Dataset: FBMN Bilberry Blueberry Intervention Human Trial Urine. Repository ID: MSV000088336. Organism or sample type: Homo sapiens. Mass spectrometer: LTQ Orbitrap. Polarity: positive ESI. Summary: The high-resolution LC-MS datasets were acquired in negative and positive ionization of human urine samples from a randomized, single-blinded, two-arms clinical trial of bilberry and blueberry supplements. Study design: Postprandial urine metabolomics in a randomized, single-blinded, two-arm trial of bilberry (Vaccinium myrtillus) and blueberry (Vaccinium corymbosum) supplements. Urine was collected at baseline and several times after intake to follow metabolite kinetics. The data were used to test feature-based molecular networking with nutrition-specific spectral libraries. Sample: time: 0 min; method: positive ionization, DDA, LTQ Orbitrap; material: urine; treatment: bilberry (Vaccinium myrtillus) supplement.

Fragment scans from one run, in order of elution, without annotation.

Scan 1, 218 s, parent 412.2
120.2 5
128.3 3
128.3 6
128.4 6
128.4 3
128.4 4
128.4 4
128.5 4
143.0 6
171.0 3
191.7 6
191.7 7
191.7 5
191.8 5
191.8 8
191.8 4
191.8 7
191.9 6
192.0 4
200.6 7
207.7 3
219.1 15
236.1 26
239.5 5
262.9 6
282.1 100
283.7 11
307.7 4
316.8 3
317.1 3
341.2 18
341.2 3
343.3 5
348.9 4
368.1 4
394.1 11

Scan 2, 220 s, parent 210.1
191.1 26
192.1 100
193.1 47

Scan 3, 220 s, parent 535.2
191.1 7
192.1 25
193.1 12
209.1 1
210.1 100
283.7 1
341.2 1

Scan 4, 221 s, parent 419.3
120.2 2
128.4 1
128.4 2
128.4 1
128.5 1
128.5 1
143.0 2
150.1 2
191.1 7
191.7 1
191.8 3
191.8 2
191.8 1
191.9 1
191.9 1
192.1 27
193.1 12
200.6 2
207.7 1
210.1 100
239.5 1
262.9 1
283.7 3
288.1 2
341.2 5
343.3 2
401.2 1

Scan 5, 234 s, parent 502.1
128.4 11
128.5 5
143.0 5
147.4 3
191.8 7
191.9 6
191.9 7
192.0 5
192.1 4
199.3 3
200.6 8
207.7 5
239.6 5
260.0 13
262.9 7
283.7 17
293.3 3
308.0 100
317.0 4
317.1 3
317.3 5
326.0 67
341.2 22
343.3 6
467.2 2
467.3 15
474.9 6
487.4 3

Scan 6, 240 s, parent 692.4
191.7 9
191.7 13
191.8 29
191.8 12
191.8 15
191.8 11
191.9 12
191.9 10
192.0 11
192.0 10
199.7 15
200.6 19
207.7 11
213.1 10
239.5 16
262.9 16
283.7 33
286.2 46
307.7 10
310.2 21
316.9 10
317.2 10
341.1 56
343.3 13
353.2 9
407.2 100
467.3 33
474.9 10
572.1 39
595.3 44
621.0 8
621.5 8
672.8 9
672.9 32
674.4 16
683.9 9

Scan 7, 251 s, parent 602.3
168.2 8
173.1 21
191.8 22
191.8 17
191.9 13
191.9 8
191.9 13
192.0 9
192.0 8
192.1 7
200.6 21
207.7 11
213.7 10
215.7 7
255.2 37
262.9 14
283.2 16
283.7 31
301.2 40
316.8 8
317.0 13
317.1 16
317.3 8
341.1 10
341.2 55
341.2 10
343.3 23
348.9 9
353.2 33
422.2 32
440.2 100
467.3 33
474.9 10
480.7 42
503.4 8
513.2 21

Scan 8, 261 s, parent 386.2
120.2 6
128.3 5
128.4 7
128.4 9
143.0 8
173.1 4
175.0 3
191.8 15
191.8 9
191.9 7
192.1 5
200.6 10
207.7 5
210.2 100
229.1 4
262.8 7
283.7 18
287.1 4
317.0 5
317.2 6
341.2 25
343.3 9
353.2 5
368.2 12

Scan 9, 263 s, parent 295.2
85.3 13
85.3 6
91.9 6
91.9 7
91.9 8
92.0 9
92.0 6
120.1 26
120.2 8
128.4 6
128.4 6
128.4 7
128.4 8
128.5 6
143.0 9
161.1 31
166.1 100
174.1 6
178.0 8
191.8 11
191.8 6
191.8 8
191.9 7
192.0 8
192.0 10
195.1 56
199.7 5
200.6 10
215.1 8
236.0 8
239.5 6
247.0 20
249.0 13
253.0 13
278.1 9
283.7 15

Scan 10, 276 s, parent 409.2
120.2 10
128.3 13
128.4 15
143.0 10
157.0 7
171.0 6
191.7 12
191.8 18
191.8 14
191.9 15
192.0 8
199.7 9
200.6 16
207.7 9
239.5 9
247.1 20
262.9 11
274.1 7
275.1 15
279.1 100
281.1 6
283.7 30
296.1 6
307.7 7
317.0 10
341.2 42
343.3 12
391.2 55
392.1 13

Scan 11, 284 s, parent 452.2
120.2 17
128.3 12
128.4 10
128.4 9
128.4 9
128.4 9
128.4 9
128.5 9
143.0 15
173.1 7
191.7 16
191.8 14
191.8 16
191.8 8
191.8 24
191.9 9
191.9 8
191.9 10
192.0 9
192.0 10
192.0 7
199.1 8
199.7 8
200.6 13
239.5 19
259.1 58
262.8 11
276.1 100
283.7 29
314.4 8
317.0 8
317.1 10
341.2 45
343.3 14
353.2 9
434.1 28

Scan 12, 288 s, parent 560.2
143.0 4
150.5 2
168.2 2
191.6 2
191.6 5
191.7 4
191.7 2
191.7 7
191.8 2
191.8 4
191.8 4
191.9 3
191.9 3
196.5 2
199.7 4
200.6 6
207.7 3
228.8 2
239.5 3
239.9 2
262.9 5
283.7 10
307.7 3
316.9 3
317.1 4
341.2 17
341.3 3
348.9 3
381.1 100
383.8 2
384.2 21
395.0 2
399.1 6
406.0 2
467.3 9
474.9 3

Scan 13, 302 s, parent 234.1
53.7 49
53.8 47
53.8 55
53.8 46
69.0 17
69.0 31
69.1 36
69.1 20
69.1 23
85.3 35
91.9 26
91.9 24
92.0 20
143.0 23
148.1 82
164.0 63
191.8 26
216.1 100

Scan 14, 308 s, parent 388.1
120.2 10
128.3 8
128.4 17
128.4 13
128.4 15
128.4 16
128.4 9
128.5 9
128.5 9
143.1 7
173.1 7
177.1 14
191.7 8
191.7 18
191.8 9
191.8 21
191.8 8
191.8 8
191.9 14
192.0 10
192.0 9
195.1 100
199.7 12
200.6 19
241.2 35
262.9 9
270.5 10
283.7 35
316.9 9
317.1 10
341.0 9
341.2 50
343.3 10
353.1 47
371.1 26
371.2 8

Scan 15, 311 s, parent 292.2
85.0 2
85.3 2
85.3 5
88.8 2
91.9 3
91.9 3
91.9 3
91.9 2
91.9 3
91.9 3
92.0 2
92.0 2
92.0 3
92.0 3
103.1 71
120.3 2
128.4 3
128.4 3
128.5 2
130.1 2
131.1 24
133.0 4
143.2 3
149.1 7
163.1 6
191.8 2
191.8 4
191.9 2
191.9 2
199.7 2
200.6 3
230.1 6
233.1 100
239.8 3
262.9 3
283.7 7

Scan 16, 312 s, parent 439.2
128.3 4
128.4 3
128.4 4
128.5 3
143.2 2
171.0 3
191.7 4
191.8 6
191.9 3
191.9 3
192.0 3
198.0 2
199.7 3
200.6 6
207.7 3
211.1 3
256.1 100
262.9 4
265.2 7
270.5 3
274.1 46
281.3 2
283.7 10
296.1 2
317.0 3
341.2 16
343.3 5
348.9 2
421.2 3
425.0 2

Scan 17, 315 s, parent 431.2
120.3 10
128.3 6
128.4 12
128.4 8
130.1 7
143.2 10
144.1 11
167.1 8
191.7 11
191.7 11
191.8 9
191.9 10
191.9 8
192.0 6
199.7 7
200.6 13
207.7 9
239.8 11
251.1 100
262.9 9
283.7 21
296.2 33
308.0 5
317.1 6
320.9 9
341.0 6
341.2 21
343.3 10
361.0 6
370.2 7
372.1 19
414.2 6

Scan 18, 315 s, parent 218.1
53.7 35
53.7 36
53.8 36
53.8 43
53.8 22
69.0 19
69.0 23
69.0 13
69.1 15
69.1 12
85.3 21
91.9 17
172.1 100
191.8 15
192.0 14
200.1 56

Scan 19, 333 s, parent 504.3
128.3 5
128.3 5
128.3 5
128.3 6
128.3 5
128.4 8
128.4 5
128.4 6
143.2 5
191.7 6
191.7 11
191.7 5
191.7 5
191.8 5
191.8 6
191.9 6
191.9 5
191.9 7
192.0 5
199.7 5
200.6 11
207.7 8
235.1 9
262.9 9
279.1 9
283.7 17
317.0 5
323.2 5
341.1 5
341.2 26
343.3 9
348.9 5
441.2 31
467.3 18
474.9 5
487.2 100

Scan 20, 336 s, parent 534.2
143.2 13
191.7 15
191.7 15
191.7 12
191.7 8
191.8 16
191.8 10
191.8 13
191.9 16
192.0 9
199.7 11
200.6 14
207.7 8
238.6 6
239.1 6
239.8 12
250.4 6
254.1 15
262.9 14
273.4 6
283.7 30
300.1 22
316.9 7
317.0 8
317.0 7
317.1 6
317.2 6
341.2 43
341.3 7
341.3 8
343.3 16
464.2 11
467.3 28
474.9 11
488.2 100
517.3 14

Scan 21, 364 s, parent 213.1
53.7 29
53.7 21
53.8 23
53.8 20
53.8 20
69.0 11
69.0 18
69.0 14
69.1 14
70.9 7
85.3 14
91.9 9
91.9 12
91.9 10
171.1 9
185.1 100
191.7 12
191.9 10
192.0 8
195.1 10
200.6 13

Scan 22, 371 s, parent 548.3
143.2 5
180.1 4
191.7 5
191.8 4
191.8 5
191.8 4
191.9 4
191.9 6
192.0 8
200.6 5
207.7 4
220.1 48
239.8 4
244.1 4
254.1 6
262.9 4
283.7 11
293.2 14
295.1 12
300.1 11
341.2 3
341.2 16
341.3 4
343.3 5
345.2 58
420.2 11
464.2 6
467.3 10
473.2 44
484.2 5
486.3 4
492.2 8
502.3 100
503.2 5
504.3 8
530.2 12

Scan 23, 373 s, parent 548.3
156.1 3
173.1 4
191.8 5
191.8 5
191.8 4
191.9 7
191.9 4
192.0 4
192.0 5
199.7 4
200.6 8
207.7 4
220.1 30
254.1 7
256.1 4
262.9 5
270.5 4
283.7 11
295.1 7
300.1 13
317.1 4
341.2 19
343.3 6
345.2 35
353.3 5
420.2 6
464.2 8
467.3 11
473.2 12
474.9 5
492.2 8
502.3 100
503.2 4
504.3 7
530.2 17
531.3 5

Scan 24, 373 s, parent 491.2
128.4 5
128.4 3
128.4 4
128.5 4
173.1 4
191.8 4
191.8 5
191.8 3
191.8 4
191.8 3
191.8 5
191.9 4
191.9 4
192.0 3
192.0 3
192.0 3
192.0 3
199.7 4
200.6 6
207.7 3
239.6 3
262.8 4
270.5 4
283.7 11
287.1 7
297.1 19
315.1 100
317.1 3
341.2 15
341.3 3
343.3 5
353.3 6
409.8 4
467.3 10
473.2 7
474.9 5

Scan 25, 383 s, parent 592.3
173.1 10
191.8 13
191.8 9
191.8 7
191.8 17
191.9 10
191.9 7
191.9 6
191.9 15
192.0 11
192.0 11
192.0 8
192.1 6
199.7 9
200.6 18
207.7 10
211.1 6
262.9 11
270.5 12
283.7 28
316.9 6
317.1 7
317.2 6
317.3 7
341.2 33
341.3 15
343.3 13
348.9 8
353.3 9
409.8 10
416.3 100
467.3 25
474.9 9
480.9 8
572.3 23
588.7 6

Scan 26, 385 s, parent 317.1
85.3 10
88.8 5
91.9 11
92.0 9
92.0 8
92.1 4
120.3 6
128.4 8
128.4 7
128.5 6
143.2 5
170.1 100
188.1 24
191.8 9
191.9 6
192.0 6
199.7 5
200.6 8
207.7 7
239.8 4
262.9 6
283.7 18
299.2 5
317.1 5

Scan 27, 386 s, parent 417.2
120.3 16
128.4 9
128.5 10
143.2 13
157.1 6
185.4 7
191.9 12
191.9 9
192.0 13
192.1 7
199.7 9
200.6 15
223.2 12
239.8 11
241.2 8
262.9 9
283.7 20
308.0 7
317.3 7
336.6 5
341.2 37
343.3 11
348.9 6
353.6 7
381.2 8
383.8 6
399.2 100

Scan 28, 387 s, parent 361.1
85.3 4
88.8 1
91.9 3
91.9 3
91.9 3
92.0 2
92.0 2
92.0 2
128.4 2
128.4 3
128.4 2
128.5 2
128.5 1
178.1 25
191.8 1
191.8 3
191.8 2
191.9 2
192.0 2
192.1 2
200.6 3
207.7 1
255.1 14
262.9 2
273.1 18
279.1 2
283.1 26
283.7 4
297.1 13
301.1 14
315.1 52
325.1 13
333.1 100
341.2 8
343.1 87
343.3 2

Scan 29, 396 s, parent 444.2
120.2 5
128.4 6
128.4 4
128.4 4
128.5 6
128.5 5
137.1 14
151.1 15
161.1 9
191.8 6
191.8 5
191.8 7
191.8 6
191.9 6
191.9 6
191.9 5
192.0 4
192.0 4
199.7 5
200.6 9
207.7 5
233.1 6
247.1 44
251.1 52
262.9 7
265.1 100
270.5 7
275.1 14
283.7 17
317.1 9
317.3 5
341.2 21
343.3 9
373.1 8
391.1 9
427.2 6

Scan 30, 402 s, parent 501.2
128.4 8
128.4 9
128.4 6
128.4 6
128.5 7
128.5 8
141.3 6
143.2 6
151.1 9
168.2 6
171.0 6
191.8 8
191.8 10
191.9 11
191.9 11
191.9 6
191.9 8
192.0 10
192.0 7
192.0 6
192.0 6
199.7 6
200.6 13
207.7 8
247.1 39
262.9 10
265.1 100
273.4 6
283.7 21
341.0 6
341.2 19
341.2 21
343.3 11
348.9 6
467.3 22
474.9 10

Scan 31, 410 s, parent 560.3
191.7 7
191.7 9
191.8 11
191.8 6
191.9 7
191.9 6
191.9 8
191.9 13
192.0 8
199.7 9
200.6 10
207.7 6
262.9 12
270.5 7
283.7 24
295.2 35
313.2 54
331.2 100
341.2 7
341.2 35
343.3 10
348.9 7
349.2 66
366.3 9
367.2 43
384.3 6
459.2 22
467.3 21
471.2 15
474.9 8
477.2 7
489.2 40
507.3 62
525.3 23
542.3 6
543.3 12

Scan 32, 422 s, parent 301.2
85.3 23
88.8 14
91.9 13
91.9 28
91.9 16
92.0 19
92.0 16
120.2 13
128.3 13
128.4 16
161.1 12
163.1 56
187.1 31
191.7 18
191.8 16
191.9 17
199.7 13
200.6 18
203.1 12
205.2 44
207.7 13
223.2 20
241.1 11
242.1 58
255.2 14
262.9 19
270.5 13
273.2 45
283.2 100
283.7 35

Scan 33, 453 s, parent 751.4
200.6 11
207.7 6
262.8 11
283.7 24
293.2 9
305.2 16
306.2 18
308.0 5
317.3 5
341.1 5
341.2 32
341.3 4
341.3 5
343.3 11
348.9 5
399.4 5
436.2 4
447.2 100
460.7 4
465.3 4
467.3 22
474.9 8
572.2 5
572.4 9
572.7 10
597.4 59
621.7 5
622.1 5
672.9 23
683.9 5

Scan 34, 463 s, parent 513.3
173.1 9
189.2 24
191.8 15
191.9 16
192.0 6
192.0 7
192.1 8
192.1 7
199.7 8
200.6 11
203.2 35
207.7 9
231.2 28
249.2 8
262.9 8
267.2 7
270.5 13
283.7 23
317.1 7
317.2 9
317.4 7
333.2 100
341.2 6
341.3 35
343.3 9
348.9 7
353.3 11
378.3 18
392.3 18
409.7 8
426.3 11
452.3 21
454.2 7
467.3 24
474.9 9
480.9 7

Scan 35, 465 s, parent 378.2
91.9 10
92.0 12
92.0 10
92.0 8
92.0 8
128.4 7
128.5 6
143.2 10
151.1 23
165.1 40
191.8 9
191.8 9
191.9 8
192.0 9
192.0 8
198.1 16
199.7 9
200.6 10
205.1 8
207.7 7
255.2 6
262.9 9
273.2 11
283.7 20
285.2 17
303.2 86
317.1 6
341.2 31
343.3 8
348.2 30
353.6 7
360.2 100

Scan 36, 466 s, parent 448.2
120.2 1
128.4 2
128.4 1
128.4 2
128.4 1
128.5 2
173.1 1
191.8 2
191.8 2
191.9 1
191.9 2
191.9 1
192.0 2
192.0 1
199.7 1
200.6 2
207.7 1
237.1 5
237.2 1
262.9 2
270.5 1
283.7 4
317.1 1
319.2 3
337.3 16
341.2 2
341.2 5
343.3 2
348.9 1
355.3 2
404.3 1
412.3 100
413.2 7
430.3 83
431.2 1

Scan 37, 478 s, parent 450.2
128.4 1
137.1 7
161.1 9
179.1 17
191.8 1
191.9 1
197.2 6
200.6 1
257.2 59
262.9 1
274.2 100
283.7 2
341.2 3
431.3 2
433.2 11

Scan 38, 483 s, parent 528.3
143.2 4
143.2 3
173.3 4
191.7 7
191.7 9
191.8 5
191.8 11
191.9 7
191.9 7
191.9 4
191.9 5
192.0 4
192.0 6
192.1 4
199.7 4
200.6 9
207.7 7
262.8 8
279.7 3
283.7 17
299.2 4
317.1 5
317.2 5
317.3 4
335.3 8
341.3 25
341.4 4
343.3 8
348.9 4
353.5 4
353.6 6
390.7 3
430.3 100
448.3 19
467.3 16
481.3 8

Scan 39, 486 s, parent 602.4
191.7 3
191.7 4
191.8 5
191.8 7
191.8 5
191.9 9
191.9 6
192.0 8
192.0 6
192.1 4
199.7 5
200.6 10
207.7 6
239.8 7
262.8 8
281.4 4
283.7 22
308.0 5
317.0 4
317.1 5
317.2 7
341.2 5
341.3 29
341.4 6
343.3 8
353.6 4
373.3 42
391.3 9
409.3 100
467.3 17
474.9 8
495.4 4
549.3 6
567.3 51
572.7 16
585.3 90

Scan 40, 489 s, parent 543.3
143.2 16
191.2 5
191.9 18
191.9 14
191.9 11
192.0 17
192.0 19
192.1 10
192.1 14
192.2 6
195.3 5
200.6 18
207.7 10
233.1 5
239.8 12
262.8 14
269.9 5
283.7 33
289.2 75
300.8 6
307.2 100
308.8 5
313.7 6
317.1 9
317.3 8
341.1 7
341.2 11
341.2 46
341.4 7
343.3 12
350.3 24
383.8 8
443.2 5
467.2 6
467.3 30
474.9 12
